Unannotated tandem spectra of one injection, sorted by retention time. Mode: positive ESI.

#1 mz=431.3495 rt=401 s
389.1804 (12), 226.9551 (5), 217.1101 (16), 207.1017 (10), 193.0861 (8), 173.0809 (19), 167.0702 (61), 165.0929 (7), 158.9666 (7), 155.0703 (100), 151.0756 (15), 111.0457 (15), 90.9772 (8), 83.0507 (5)

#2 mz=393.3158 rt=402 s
393.3153 (100), 269.1862 (21), 268.1820 (69), 268.1554 (4), 267.1800 (5), 150.0288 (6), 149.0234 (8), 109.1028 (5), 95.0869 (7), 83.0862 (9), 81.0711 (5)

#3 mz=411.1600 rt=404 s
411.1619 (100), 395.3948 (6), 377.3451 (4), 345.1708 (3), 343.2275 (11), 343.1892 (3), 313.0164 (3), 284.2656 (2), 188.0936 (2), 185.1553 (3), 155.1446 (3), 123.1184 (2), 95.0868 (2), 87.0453 (9)

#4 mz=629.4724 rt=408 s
629.4731 (100), 618.6893 (1), 374.2419 (1), 373.2347 (12), 319.2280 (1), 318.2170 (5), 317.2083 (22), 313.2789 (3), 141.9980 (1), 125.0955 (1), 95.0865 (1), 93.0713 (1), 90.9781 (1), 81.0709 (2)

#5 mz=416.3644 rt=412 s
416.3645 (82), 192.1098 (5), 191.1065 (30), 177.0909 (5), 164.0831 (5), 152.0801 (14), 151.0753 (100), 150.0675 (26)

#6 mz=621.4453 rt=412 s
621.4457 (90), 340.1939 (21), 339.1905 (100), 339.1518 (4), 327.2266 (14)

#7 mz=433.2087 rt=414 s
433.2065 (39), 217.1104 (13), 173.0833 (22), 162.9997 (10), 156.0760 (10), 155.0702 (100), 111.0445 (16), 83.0505 (7)

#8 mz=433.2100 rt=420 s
433.2061 (34), 389.1890 (4), 217.1068 (13), 173.0810 (22), 162.9979 (16), 156.0758 (10), 155.0702 (100), 111.0445 (17), 83.0505 (7)

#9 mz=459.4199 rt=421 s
459.4187 (100), 420.9584 (3), 393.4479 (3), 348.8888 (4), 95.0866 (4), 90.9781 (3), 89.0610 (3), 87.0449 (3)

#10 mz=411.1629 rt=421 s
411.1621 (100), 345.1710 (7), 344.2304 (3), 343.2286 (12), 301.1445 (2), 188.0937 (4), 123.1181 (2), 121.1028 (3), 109.0658 (6), 97.0663 (8), 95.0867 (2), 90.9780 (3), 87.0453 (7), 83.0868 (2)

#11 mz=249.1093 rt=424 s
249.1118 (77), 220.1216 (21), 179.0949 (61), 161.0840 (100), 149.1680 (17), 148.0881 (17), 138.1035 (16), 137.0839 (64), 110.0728 (33), 88.9370 (14), 87.0454 (33), 81.0710 (18)

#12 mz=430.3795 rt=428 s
430.3799 (71), 226.9513 (4), 205.1222 (13), 191.1065 (4), 177.0909 (5), 166.0943 (15), 165.0910 (100), 164.0832 (32), 163.1118 (7), 90.9772 (5)

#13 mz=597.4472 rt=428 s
507.4235 (4), 316.1957 (18), 315.1928 (100), 226.9554 (14), 158.9660 (14), 90.9780 (11)

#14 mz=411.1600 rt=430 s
411.1621 (100), 395.3950 (2), 377.3479 (2), 345.1704 (3), 343.2235 (10), 301.1439 (5), 188.0936 (3), 185.1547 (2), 177.0143 (2), 155.1451 (2), 148.9836 (2), 90.9781 (2), 87.0454 (6), 83.0869 (2)

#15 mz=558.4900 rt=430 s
558.4872 (100), 417.8793 (5), 137.0854 (4), 92.0258 (4), 89.0604 (4), 85.0770 (4)

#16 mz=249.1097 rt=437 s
249.1123 (100), 221.9974 (21), 206.2050 (18), 203.8343 (17), 179.0944 (34), 167.9977 (17), 161.0842 (83), 137.0837 (26), 121.9675 (16), 87.0453 (68), 81.0714 (17)

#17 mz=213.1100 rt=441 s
213.1100 (86), 195.1337 (14), 192.0220 (100), 192.0041 (23), 190.0066 (51), 174.0921 (17), 173.0845 (60), 172.0755 (61), 145.0446 (45), 132.0568 (27), 130.9678 (15), 129.0492 (34), 108.0823 (16), 91.0555 (17)

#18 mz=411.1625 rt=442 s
411.1624 (100), 345.1705 (3), 343.2216 (16), 301.1450 (2), 188.0939 (3), 185.1556 (2), 155.1440 (2), 148.9840 (4), 97.0660 (3), 95.0870 (3), 90.9778 (4), 87.0454 (6), 83.0867 (7), 81.0711 (3)

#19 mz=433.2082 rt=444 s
433.2079 (34), 389.1865 (9), 230.9891 (8), 217.1105 (14), 173.0834 (18), 162.9978 (21), 156.0760 (9), 155.0703 (100), 127.0764 (5), 111.0457 (12), 90.9778 (6), 83.0507 (7)

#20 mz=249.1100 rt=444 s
249.1125 (100), 179.0944 (32), 161.0839 (28), 143.0723 (15), 137.0832 (24), 136.0884 (15), 90.9779 (26), 89.9051 (13), 87.0453 (27)

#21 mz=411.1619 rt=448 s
411.1627 (100), 395.3941 (3), 345.1679 (3), 344.2299 (2), 343.2219 (13), 256.8890 (2), 188.0939 (2), 185.1559 (2), 158.1762 (2), 148.9836 (2), 109.1021 (3), 95.0868 (2), 90.9778 (5), 87.0454 (6)

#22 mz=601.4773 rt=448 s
601.4781 (100), 317.2146 (12), 127.8905 (2), 119.1034 (2), 90.9780 (3)

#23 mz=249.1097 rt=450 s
249.1077 (100), 220.1210 (18), 179.0943 (19), 173.0825 (14), 161.0840 (85), 147.0650 (14), 137.0838 (66), 136.0990 (14), 136.0889 (21), 90.9779 (29), 87.0453 (26), 81.0711 (16)

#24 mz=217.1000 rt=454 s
194.0183 (14), 176.0952 (10), 175.0994 (7), 172.0993 (15), 158.0812 (100), 155.0703 (12), 148.9822 (29), 134.0729 (7), 120.9875 (15), 101.0611 (6), 90.9772 (13), 87.0446 (59), 86.0615 (18), 80.9485 (16)

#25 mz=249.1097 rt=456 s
249.1129 (100), 189.7810 (14), 179.0939 (27), 161.0841 (80), 137.0835 (22), 134.9957 (13), 110.0726 (16), 98.0630 (15), 90.9776 (14), 87.0453 (53)

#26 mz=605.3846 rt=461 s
539.3984 (10), 538.3984 (38), 537.3948 (100), 263.1681 (7), 207.1041 (5), 177.1298 (10)

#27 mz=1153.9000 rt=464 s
640.4973 (8), 639.4959 (17), 538.3980 (32), 537.3947 (100)

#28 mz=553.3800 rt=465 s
314.1835 (17), 313.1805 (100), 263.2011 (5), 90.9780 (6)

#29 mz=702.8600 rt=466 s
430.9132 (6), 362.9261 (21), 294.9385 (5), 226.9513 (100), 158.9641 (44), 90.9771 (35)

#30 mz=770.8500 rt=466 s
430.9136 (12), 362.9262 (23), 226.9514 (100), 158.9641 (44), 90.9771 (35)

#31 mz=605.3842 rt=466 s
539.4083 (6), 538.3983 (36), 537.3943 (100), 250.9711 (15), 178.9458 (18), 158.9663 (4), 90.9772 (29)

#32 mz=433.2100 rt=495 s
433.2066 (42), 389.1798 (10), 217.1071 (18), 173.0808 (21), 156.0736 (10), 155.0702 (100), 129.0564 (6), 127.0770 (5), 111.0443 (11), 83.0506 (7)

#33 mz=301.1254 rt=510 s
254.8520 (34), 251.8893 (100), 235.8721 (22), 224.9020 (26), 195.8966 (27), 158.8829 (22), 77.0127 (19)

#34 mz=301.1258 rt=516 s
301.1254 (100), 251.8885 (10), 118.0780 (5), 105.9140 (4)

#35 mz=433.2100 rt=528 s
433.2067 (37), 389.1798 (8), 217.1068 (13), 173.0833 (22), 156.0739 (10), 155.0702 (100), 129.0563 (5), 127.0771 (4), 111.0444 (17), 83.0506 (8)

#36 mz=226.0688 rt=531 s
208.9455 (5), 203.9413 (10), 181.9536 (11), 163.9402 (23), 159.0869 (11), 158.0813 (100), 155.9769 (9), 131.9757 (8), 113.9652 (9), 90.9781 (14), 86.0614 (9)

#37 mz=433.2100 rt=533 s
433.2066 (40), 389.1799 (10), 217.1068 (18), 173.0807 (23), 156.0737 (12), 155.0703 (100), 129.0563 (4), 111.0444 (11), 83.0506 (6)

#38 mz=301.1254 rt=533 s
301.1262 (100), 279.8820 (6), 278.8742 (6), 254.8520 (6), 251.8891 (19), 84.9615 (4)

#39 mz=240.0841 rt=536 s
218.9635 (5), 217.9636 (37), 195.1253 (8), 194.9468 (47), 173.1029 (8), 172.0996 (100), 159.9712 (9), 158.0838 (18), 155.9767 (8), 95.0870 (8), 89.0614 (17), 87.0457 (56), 86.0612 (5), 85.1027 (6)

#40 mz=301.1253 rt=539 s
301.1256 (100), 267.9015 (6), 251.8872 (14), 214.5845 (4), 182.3624 (5), 168.5721 (4), 167.6235 (5), 157.4048 (5), 115.5833 (4), 115.3460 (5), 93.8234 (4), 82.1298 (4)

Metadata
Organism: Zea mays
Instrument: Q-Exactive
Study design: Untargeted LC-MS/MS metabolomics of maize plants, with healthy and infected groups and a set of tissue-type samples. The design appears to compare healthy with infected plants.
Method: Q-Exactive LC-MS/MS
Title: 3D-Maize I
